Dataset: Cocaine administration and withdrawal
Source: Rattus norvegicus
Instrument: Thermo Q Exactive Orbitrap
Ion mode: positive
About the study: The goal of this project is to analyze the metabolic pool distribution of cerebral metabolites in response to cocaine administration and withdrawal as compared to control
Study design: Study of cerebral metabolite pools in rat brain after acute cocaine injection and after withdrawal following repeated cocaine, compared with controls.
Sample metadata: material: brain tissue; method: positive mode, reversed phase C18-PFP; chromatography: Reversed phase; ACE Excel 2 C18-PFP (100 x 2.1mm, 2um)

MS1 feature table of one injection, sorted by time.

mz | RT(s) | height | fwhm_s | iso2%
304.2 | 215 | 5.5e4 | 3 | -
372.2 | 215 | 4.6e4 | 3 | -
768.5 | 215 | 3.3e4 | 2 | -
818.4 | 215 | 3.2e4 | 5 | -
371.2 | 215 | 7.7e4 | 3 | -
737.6 | 215 | 5.6e4 | 3 | -
290.2 | 215 | 4.2e4 | 2 | -
847.8 | 215 | 3.6e4 | 4 | -
852.3 | 215 | 3.5e4 | 2 | -
853.3 | 216 | 1.0e5 | 4 | -
688.5 | 216 | 8.9e4 | 3 | -
740.4 | 216 | 8.0e4 | 2 | -
370.7 | 216 | 7.3e4 | 3 | -
884.7 | 216 | 6.3e4 | 3 | -
362.2 | 216 | 4.9e4 | 2 | -
889.3 | 216 | 4.8e4 | 3 | -
934.2 | 216 | 4.0e4 | 3 | -
894.9 | 216 | 3.5e4 | 3 | -
812.2 | 216 | 3.4e4 | 4 | -
828.2 | 216 | 9.2e4 | 3 | -
832.0 | 216 | 8.9e4 | 3 | -
380.0 | 216 | 8.0e4 | 3 | -
898.8 | 216 | 5.0e4 | 5 | -
868.8 | 216 | 4.5e4 | 5 | -
438.3 | 216 | 3.6e4 | 2 | -
369.4 | 216 | 3.6e4 | 3 | -
933.0 | 216 | 3.5e4 | 3 | -
841.9 | 216 | 3.3e4 | 4 | -
913.8 | 217 | 1.1e5 | 3 | -
693.5 | 217 | 9.8e4 | 3 | -
905.3 | 217 | 7.4e4 | 2 | -
897.4 | 217 | 7.2e4 | 3 | -
377.2 | 217 | 5.5e4 | 3 | -
959.2 | 217 | 4.8e4 | 3 | -
913.2 | 217 | 4.3e4 | 4 | -
839.5 | 217 | 4.1e4 | 4 | -
841.3 | 217 | 3.8e4 | 3 | -
842.5 | 217 | 3.7e4 | 3 | -
830.8 | 217 | 3.7e4 | 3 | -
421.2 | 217 | 3.4e4 | 3 | -
